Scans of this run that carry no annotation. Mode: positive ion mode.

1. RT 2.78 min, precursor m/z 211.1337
97.069 24
99.045 40
99.082 47
129.055 25
147.079 22
151.039 32
153.091 52
167.077 28
169.129 25
175.075 32
192.096 39
193.121 32
195.107 39
211.137 100

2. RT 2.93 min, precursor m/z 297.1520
107.052 59
131.048 41
133.064 59
149.059 37
210.114 36
211.075 54
217.096 41
237.091 64
245.116 40
257.245 38
279.138 100
280.147 90
281.182 39
295.149 78

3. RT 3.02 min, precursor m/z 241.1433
99.044 48
127.111 31
143.104 41
177.094 37
179.107 67
181.052 86
181.121 36
202.087 31
207.138 80
217.073 36
221.036 35
223.131 61
225.145 39
241.140 100

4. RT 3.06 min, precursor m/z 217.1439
97.102 20
99.077 21
107.084 20
111.045 27
139.114 18
155.071 36
155.107 29
156.056 18
173.081 35
182.098 19
187.084 18
189.092 38
201.096 26
217.142 100

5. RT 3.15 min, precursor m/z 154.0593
83.051 23
97.063 19
99.049 21
108.078 19
109.064 23
109.104 30
119.082 27
127.038 31
135.080 26
135.115 19
136.080 23
136.930 21
149.068 26
154.060 100

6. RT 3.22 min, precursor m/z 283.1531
99.045 58
112.088 44
119.088 27
125.054 26
127.077 36
155.113 35
165.090 29
183.102 42
187.110 27
223.097 27
247.135 33
265.145 56
267.156 39
283.151 100

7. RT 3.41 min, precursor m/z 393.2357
97.098 5
125.096 8
155.107 6
167.070 13
168.116 5
178.120 7
189.110 7
205.131 100
206.133 11
211.094 35
297.163 5
339.212 5
375.210 4
391.206 6

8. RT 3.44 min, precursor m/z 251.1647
109.064 36
125.094 42
133.098 63
137.098 40
169.124 60
175.112 48
189.133 38
209.151 46
215.131 55
216.138 52
232.137 37
233.154 44
234.153 52
251.167 100

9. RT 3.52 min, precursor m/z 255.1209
99.042 11
123.085 11
125.064 13
125.098 18
173.103 12
176.073 12
190.128 12
194.124 12
195.069 11
208.124 12
236.174 12
237.147 12
239.148 20
255.121 100

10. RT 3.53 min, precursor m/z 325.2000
109.067 12
123.078 10
167.103 15
189.093 11
193.121 11
209.122 10
225.153 10
273.184 11
291.196 16
309.175 9
309.211 21
323.155 10
323.184 17
325.198 100

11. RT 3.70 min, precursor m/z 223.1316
95.046 26
123.043 14
139.031 14
142.036 18
144.064 13
149.022 13
152.112 13
155.046 16
163.071 13
165.085 15
201.095 15
205.065 14
205.126 14
223.130 100

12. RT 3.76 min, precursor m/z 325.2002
123.083 41
161.097 33
163.111 28
165.097 29
183.102 33
205.123 31
209.120 40
251.158 33
289.183 33
291.196 32
307.190 38
323.146 31
323.181 50
325.198 100

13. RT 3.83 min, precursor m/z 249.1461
93.074 8
137.062 7
137.097 8
188.094 8
199.085 8
203.149 8
220.088 8
226.143 7
229.136 12
230.154 15
232.134 13
233.126 9
233.153 9
249.147 100

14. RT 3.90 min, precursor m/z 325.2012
93.069 54
95.048 36
123.082 50
139.077 42
143.107 80
147.115 38
155.107 52
183.109 43
247.132 36
271.167 41
291.195 90
306.199 38
308.189 49
325.198 100

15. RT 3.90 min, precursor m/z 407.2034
89.063 13
123.078 14
149.098 29
209.067 14
233.157 13
251.125 31
269.136 15
363.216 14
373.234 17
389.237 12
391.211 14
405.189 34
405.229 17
407.204 100

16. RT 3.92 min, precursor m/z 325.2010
83.087 79
99.044 99
111.078 64
135.076 64
139.111 91
167.110 68
173.096 80
179.074 62
183.105 81
289.179 74
306.206 95
307.195 66
309.168 100
325.197 95

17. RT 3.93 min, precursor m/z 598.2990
121.103 24
137.060 19
163.113 20
167.069 45
184.072 100
185.076 22
191.071 25
237.101 20
283.171 21
307.172 20
417.151 33
595.348 28
596.348 45
598.301 98

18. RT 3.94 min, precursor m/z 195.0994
81.072 15
86.096 16
101.059 23
107.091 15
123.118 15
127.076 13
136.087 15
139.038 17
151.114 14
155.074 14
167.058 15
179.109 14
186.068 14
195.100 100

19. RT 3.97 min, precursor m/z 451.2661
145.101 8
167.101 9
227.128 12
231.139 7
249.104 10
267.153 8
303.189 7
335.181 9
395.213 8
400.210 8
432.215 9
435.272 8
449.247 34
451.268 100

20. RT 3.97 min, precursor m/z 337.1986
135.047 12
151.114 17
155.104 12
177.115 12
219.105 12
223.140 17
301.176 15
303.161 18
318.114 12
319.227 15
319.283 14
335.137 14
335.183 34
337.199 100

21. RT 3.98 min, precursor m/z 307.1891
97.065 61
99.044 33
107.046 33
121.062 29
123.082 30
135.076 28
163.113 32
165.132 40
179.102 33
220.069 28
290.210 100
291.164 43
291.194 46
307.187 96

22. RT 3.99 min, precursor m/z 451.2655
105.031 8
107.087 9
127.112 8
227.130 13
245.138 12
335.148 10
350.193 9
413.217 8
431.229 16
432.235 10
433.256 8
435.271 10
449.253 47
451.266 100

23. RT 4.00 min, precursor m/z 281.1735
99.044 100
120.089 43
127.112 78
137.097 54
149.024 62
163.110 55
177.088 48
189.084 43
194.154 52
203.144 54
247.178 74
263.167 97
265.147 51
281.171 77

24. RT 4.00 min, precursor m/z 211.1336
84.056 45
91.056 40
119.087 58
135.083 97
135.119 66
150.135 45
151.115 44
179.079 42
193.124 68
193.154 49
194.088 45
201.098 100
201.124 41
211.130 90

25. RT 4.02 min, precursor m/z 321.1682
95.043 26
123.076 35
127.113 31
136.054 23
159.108 24
177.091 48
181.091 26
211.067 23
215.150 23
273.111 23
305.171 34
311.174 23
319.148 30
321.167 100

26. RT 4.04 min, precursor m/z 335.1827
89.061 11
93.071 7
109.102 10
120.082 11
183.101 7
193.120 8
256.113 7
257.186 9
276.191 9
317.209 8
333.126 7
333.168 16
333.219 10
335.184 100

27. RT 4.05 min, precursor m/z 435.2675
109.098 28
155.076 30
175.075 30
209.083 32
223.144 38
249.106 29
261.154 27
268.154 38
336.184 29
397.231 31
417.252 85
433.227 82
433.279 100
435.268 96

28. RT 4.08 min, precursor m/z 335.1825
108.087 9
120.080 6
135.081 8
147.082 7
162.088 6
169.071 5
209.119 6
218.128 6
250.081 6
253.184 5
299.212 5
317.175 10
319.187 8
335.183 100

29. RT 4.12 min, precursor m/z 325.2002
123.080 46
137.095 37
145.099 49
147.118 33
167.106 38
177.129 34
239.061 39
256.065 38
263.197 35
291.193 53
305.170 33
309.165 39
309.201 35
325.196 100

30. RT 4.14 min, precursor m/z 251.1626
119.088 6
133.081 6
135.084 6
147.115 6
150.089 7
153.097 7
204.104 6
221.095 6
221.134 6
232.126 6
233.156 8
234.186 6
241.094 7
251.163 100

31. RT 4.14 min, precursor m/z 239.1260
110.107 18
111.142 19
123.085 18
127.076 16
135.118 21
151.079 18
165.096 15
204.064 16
211.012 18
211.092 16
217.105 15
221.077 20
221.120 18
239.127 100

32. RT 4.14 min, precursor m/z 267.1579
99.083 14
139.111 16
149.096 10
165.094 13
193.090 15
204.143 12
204.177 13
209.120 12
221.187 10
232.149 10
249.151 12
250.148 13
265.182 13
267.155 100

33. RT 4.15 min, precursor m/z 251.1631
83.085 6
123.119 6
134.063 7
159.125 7
163.155 6
167.105 6
169.126 6
173.094 7
205.160 6
232.174 6
233.105 6
233.158 7
238.106 6
251.161 100

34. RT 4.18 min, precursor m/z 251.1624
113.060 6
113.093 5
117.056 8
125.060 5
133.102 5
137.104 5
149.094 6
204.138 5
219.078 5
219.199 5
233.153 10
235.134 8
249.120 7
251.162 100

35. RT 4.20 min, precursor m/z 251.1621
114.057 7
122.035 7
123.115 7
129.055 7
137.095 7
139.013 7
170.107 7
175.108 7
191.113 7
212.099 7
233.154 8
234.174 7
235.167 7
251.161 100

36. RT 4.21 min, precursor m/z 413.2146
89.059 12
163.114 15
165.128 12
183.107 11
189.124 13
207.137 13
209.117 11
211.128 11
245.139 16
326.160 12
350.186 13
397.224 14
411.157 28
413.215 100

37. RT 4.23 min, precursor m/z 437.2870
95.088 5
143.105 7
167.109 6
201.090 7
204.101 6
217.143 7
227.193 5
417.251 15
418.252 6
419.276 8
421.218 5
435.231 45
435.275 39
437.287 100

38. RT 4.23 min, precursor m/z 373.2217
99.044 47
109.066 80
121.103 51
125.093 69
163.041 45
181.096 45
185.082 76
187.144 48
209.119 48
337.250 61
338.231 59
353.230 51
371.220 59
373.222 100

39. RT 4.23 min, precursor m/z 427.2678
107.087 21
109.065 23
117.091 18
209.120 17
211.135 13
263.133 17
349.203 15
352.224 14
391.207 14
391.249 14
408.241 13
409.192 14
425.220 32
427.264 100

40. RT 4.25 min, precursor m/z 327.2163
83.083 61
121.066 85
125.057 71
133.065 65
139.111 100
151.110 61
155.106 64
163.111 62
249.189 86
291.157 72
291.193 93
309.206 85
310.206 65
310.238 68

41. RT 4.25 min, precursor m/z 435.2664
109.099 13
125.093 12
140.119 10
155.111 21
209.078 16
217.142 15
227.129 21
379.207 10
397.230 13
415.230 12
417.248 12
418.258 15
433.270 30
435.269 100

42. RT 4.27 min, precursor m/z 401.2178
99.048 27
111.081 63
163.114 39
183.103 29
254.144 26
302.284 29
311.178 29
347.231 29
365.263 26
383.203 40
385.219 35
399.234 57
399.306 78
401.214 100

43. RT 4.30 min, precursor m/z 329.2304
93.070 15
155.108 14
167.105 10
173.136 12
183.119 12
193.119 13
202.110 14
209.116 13
291.193 14
293.213 18
309.206 11
310.215 17
311.230 10
329.229 100

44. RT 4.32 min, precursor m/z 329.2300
149.099 11
155.103 11
163.115 9
165.096 9
291.197 8
292.200 8
293.178 10
294.212 10
295.225 8
309.205 16
311.224 10
327.169 8
327.209 15
329.230 100

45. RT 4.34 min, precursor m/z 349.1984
120.082 4
123.079 6
145.099 4
165.089 6
175.075 5
251.123 5
291.152 5
293.203 5
315.197 4
331.233 5
333.207 5
333.262 11
347.182 9
349.199 100

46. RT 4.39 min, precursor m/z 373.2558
135.119 3
137.097 7
139.081 4
149.095 3
153.090 4
167.105 5
183.099 4
185.083 4
337.208 4
353.200 4
355.198 4
366.222 3
371.243 13
373.257 100

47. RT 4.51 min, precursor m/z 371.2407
127.077 6
127.112 5
139.079 5
145.107 5
159.116 5
167.108 5
216.183 5
317.212 6
333.188 7
351.256 5
353.238 8
353.259 5
369.226 13
371.240 100

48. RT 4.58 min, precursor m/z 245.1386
107.088 34
125.098 32
141.093 15
161.001 18
167.106 20
183.135 19
187.125 19
205.137 14
211.012 14
224.162 14
225.110 14
230.164 14
231.090 15
245.141 100

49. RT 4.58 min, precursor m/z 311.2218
107.087 72
111.081 71
149.095 50
165.130 58
209.120 45
273.186 50
275.199 75
292.198 45
293.180 48
293.208 100
294.210 50
295.230 58
309.199 46
311.225 53

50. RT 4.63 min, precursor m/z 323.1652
107.050 18
123.050 15
123.079 17
133.084 20
151.075 15
152.082 20
155.144 15
158.151 15
161.060 18
175.069 16
176.084 18
306.212 16
321.133 15
323.163 100

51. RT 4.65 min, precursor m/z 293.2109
93.070 54
107.085 80
125.057 100
127.080 74
131.094 54
133.065 62
147.118 68
175.110 53
181.085 61
209.118 58
224.141 57
275.203 99
276.196 58
277.220 70

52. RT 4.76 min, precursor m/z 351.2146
107.089 9
141.130 8
151.097 8
163.111 7
171.115 10
291.190 7
317.213 10
333.202 13
333.297 8
335.169 9
335.227 10
336.281 7
349.198 10
351.213 100

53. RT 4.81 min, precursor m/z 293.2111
95.084 38
107.087 49
111.081 33
117.073 54
123.083 37
131.088 39
147.114 68
163.109 39
178.898 35
183.119 34
211.075 70
275.201 100
277.216 49
293.208 87

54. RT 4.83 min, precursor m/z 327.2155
93.071 28
95.086 41
99.079 31
109.101 29
125.100 33
127.111 30
149.097 28
155.103 30
209.118 40
291.197 40
293.211 60
311.218 42
325.144 31
327.214 100

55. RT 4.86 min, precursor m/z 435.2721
125.100 4
135.083 4
155.139 4
227.126 4
245.140 6
267.158 3
333.202 3
389.224 3
398.279 3
399.233 3
401.193 3
415.249 4
433.254 17
435.272 100

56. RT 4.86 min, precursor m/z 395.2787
93.069 41
125.095 64
141.091 45
183.139 50
207.136 48
209.125 55
295.230 60
359.257 78
361.196 46
377.268 75
377.322 100
393.226 72
393.260 79
395.284 60

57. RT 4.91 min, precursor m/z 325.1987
95.086 51
103.058 44
107.086 73
163.109 58
167.106 49
191.102 58
261.190 49
289.174 46
291.196 90
306.204 46
307.190 67
308.192 44
309.206 100
325.200 73

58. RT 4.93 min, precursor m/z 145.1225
83.047 20
83.085 25
89.061 57
97.065 27
98.106 41
103.075 32
117.094 25
145.124 100

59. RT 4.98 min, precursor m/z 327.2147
99.043 23
155.105 12
158.096 14
195.102 14
205.122 11
207.098 12
275.206 14
291.195 15
293.213 15
309.206 13
311.163 11
311.226 17
325.199 13
327.214 100

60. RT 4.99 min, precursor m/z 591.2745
227.130 54
239.069 41
243.098 41
267.157 35
279.140 34
333.191 35
335.221 40
348.191 43
414.191 36
415.227 42
573.266 100
589.271 63
589.331 50
591.276 99

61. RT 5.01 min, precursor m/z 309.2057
107.047 41
125.100 45
137.057 44
149.021 36
149.095 36
160.052 34
175.069 36
193.121 43
206.126 41
275.201 64
289.181 43
291.196 52
307.188 48
309.202 100

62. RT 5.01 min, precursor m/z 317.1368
91.054 11
99.043 15
125.096 19
155.148 9
158.995 9
169.086 11
171.106 11
173.049 10
213.055 11
246.080 11
279.194 21
298.172 10
299.189 11
317.136 100

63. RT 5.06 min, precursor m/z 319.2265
123.118 38
175.153 36
191.140 34
193.126 58
245.156 34
245.229 33
255.211 36
256.215 36
273.223 65
302.222 42
303.163 27
317.167 37
317.219 36
319.230 100

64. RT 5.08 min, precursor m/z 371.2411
93.070 28
125.093 22
135.118 30
155.107 26
173.124 18
184.067 22
191.108 22
199.128 23
334.211 19
337.200 29
353.233 35
354.250 20
369.223 31
371.243 100

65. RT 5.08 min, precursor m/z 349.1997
109.118 11
149.061 13
151.094 13
197.157 16
217.128 15
245.145 11
309.152 11
313.220 11
331.183 12
333.197 14
333.300 13
347.181 17
347.679 13
349.198 100

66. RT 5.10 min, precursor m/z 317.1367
91.055 8
107.086 6
119.090 6
123.116 7
155.089 7
163.146 8
189.137 6
199.153 6
215.142 7
255.210 11
265.076 6
273.223 11
315.199 6
317.136 100

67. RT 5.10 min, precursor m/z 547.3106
209.115 28
227.130 37
245.139 69
251.125 45
317.144 33
341.196 32
387.234 36
471.214 100
472.219 45
489.220 37
530.300 34
531.232 32
545.311 47
545.344 30

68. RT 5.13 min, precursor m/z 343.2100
95.085 16
121.100 15
153.092 17
163.112 18
184.135 12
205.078 17
240.237 28
261.199 14
283.103 12
289.187 13
290.177 13
325.204 14
325.262 15
343.209 100

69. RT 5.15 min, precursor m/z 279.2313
123.084 20
135.118 32
149.025 52
150.028 51
153.129 39
173.131 21
187.084 23
189.167 25
225.116 20
244.138 23
248.139 21
262.182 23
263.198 24
279.230 100

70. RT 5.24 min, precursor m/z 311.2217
107.047 46
107.084 42
147.045 41
149.025 44
151.114 50
155.106 43
159.116 42
163.107 42
207.137 46
275.199 90
292.196 41
293.211 100
295.227 42
311.218 61

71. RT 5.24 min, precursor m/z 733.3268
95.049 47
169.099 38
195.115 34
235.139 34
253.160 100
313.181 43
314.182 34
373.200 51
374.203 37
421.256 34
433.219 40
553.271 69
613.285 94
614.287 49

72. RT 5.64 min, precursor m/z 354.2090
91.053 7
105.068 8
147.115 7
159.011 7
171.014 6
185.023 5
295.172 6
313.183 100
314.186 21
331.193 83
331.228 6
332.198 14
333.187 8
337.237 8

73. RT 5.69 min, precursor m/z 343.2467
97.101 28
119.083 26
125.098 31
127.114 30
133.103 40
151.113 27
155.108 49
173.114 26
207.142 20
227.129 52
264.234 21
325.202 41
326.202 23
343.245 100

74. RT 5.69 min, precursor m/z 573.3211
125.094 33
133.087 29
213.110 34
227.127 63
228.131 29
229.150 29
313.275 100
367.209 50
383.207 28
399.234 34
553.333 32
555.316 82
556.308 30
573.315 30

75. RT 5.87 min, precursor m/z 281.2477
83.086 58
97.100 64
111.118 57
135.118 74
137.133 74
141.130 53
149.133 58
155.142 68
161.129 50
223.136 51
262.177 80
263.239 100
264.239 65
281.248 90

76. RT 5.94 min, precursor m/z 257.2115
95.083 34
99.077 43
109.100 35
110.105 35
123.117 33
151.148 26
179.179 24
203.181 39
211.209 24
221.190 36
222.193 32
238.225 32
239.198 31
257.209 100

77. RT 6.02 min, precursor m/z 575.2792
98.985 59
155.047 50
211.110 36
223.078 34
239.068 27
267.172 42
277.120 29
371.245 30
395.183 25
409.214 27
557.265 34
559.283 26
573.270 54
575.273 100

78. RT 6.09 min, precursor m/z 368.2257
91.056 15
105.070 23
171.009 18
185.026 42
199.040 18
271.129 11
277.214 18
327.199 100
328.203 34
329.198 13
345.210 89
346.212 22
351.253 15
368.230 12

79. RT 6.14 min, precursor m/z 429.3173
93.071 19
97.065 12
111.080 12
122.110 13
127.111 20
139.118 12
237.191 12
395.230 13
410.353 15
411.293 16
412.368 14
427.306 24
427.355 18
429.317 100

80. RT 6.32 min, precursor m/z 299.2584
81.068 59
83.085 51
97.100 100
109.099 53
111.117 54
119.108 43
121.101 79
153.128 47
167.142 43
221.185 49
257.244 80
263.231 59
281.247 82
299.256 75

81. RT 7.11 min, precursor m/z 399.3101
109.100 3
135.117 4
177.123 2
191.178 4
199.075 2
203.175 2
207.135 2
299.158 2
355.276 2
363.323 2
381.296 2
382.295 2
397.329 3
399.309 100

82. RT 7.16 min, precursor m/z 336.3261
89.059 67
105.074 27
109.101 29
147.116 27
177.169 29
180.091 26
185.131 27
214.130 27
236.067 32
270.142 25
314.701 28
317.210 33
319.298 46
336.329 100

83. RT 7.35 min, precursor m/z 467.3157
147.118 18
153.090 17
165.126 13
184.100 24
256.264 14
449.302 41
449.328 15
450.308 13
450.353 13
451.329 19
451.371 14
465.308 24
465.340 40
467.314 100

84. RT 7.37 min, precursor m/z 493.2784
95.083 12
133.085 20
165.058 12
173.141 11
177.114 13
411.327 11
413.324 100
414.329 43
429.337 11
431.340 11
475.363 11
491.301 40
491.319 34
491.329 22

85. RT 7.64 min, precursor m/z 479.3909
89.060 45
133.085 45
136.115 24
145.123 45
177.114 21
207.142 29
283.176 36
285.277 32
443.352 51
444.356 26
459.347 23
461.361 35
477.336 21
479.393 100

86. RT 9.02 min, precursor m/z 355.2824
83.083 3
109.102 3
117.092 4
125.131 3
166.109 4
177.111 3
178.136 3
200.203 3
274.242 4
284.296 4
294.095 4
316.206 3
338.343 3
355.283 100

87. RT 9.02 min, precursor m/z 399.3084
109.102 3
113.133 2
152.142 3
159.119 3
187.147 3
199.076 4
219.204 3
254.108 3
299.163 5
381.351 2
397.291 6
397.341 3
397.384 3
399.308 100

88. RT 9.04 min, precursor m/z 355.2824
95.085 3
131.089 2
155.106 3
163.150 2
170.159 2
269.163 2
284.293 3
285.291 2
295.071 3
313.219 3
336.277 3
338.346 3
353.270 4
355.283 100

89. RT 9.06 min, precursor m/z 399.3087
97.100 2
109.102 3
125.142 3
137.141 3
143.009 3
161.131 4
186.133 2
199.075 4
222.092 3
299.167 4
397.289 4
397.324 4
397.381 6
399.308 100

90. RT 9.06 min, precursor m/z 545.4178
89.063 3
101.076 3
171.104 3
247.166 3
269.249 5
343.273 3
419.267 6
439.366 3
529.386 4
542.434 3
543.391 9
543.417 3
543.900 5
545.419 100

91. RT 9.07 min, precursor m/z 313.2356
115.963 7
132.090 6
143.107 7
151.082 7
185.134 5
189.107 6
234.203 7
267.145 8
277.220 7
279.226 6
311.139 7
311.181 7
311.252 6
313.236 100

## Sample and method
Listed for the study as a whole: Homo sapiens, environmental samples
MS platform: maXis
Preparation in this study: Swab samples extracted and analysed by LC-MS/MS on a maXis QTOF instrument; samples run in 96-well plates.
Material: house floor surface
Data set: Amazon skin and environmental samples
Tags: Amazon, skin, environment
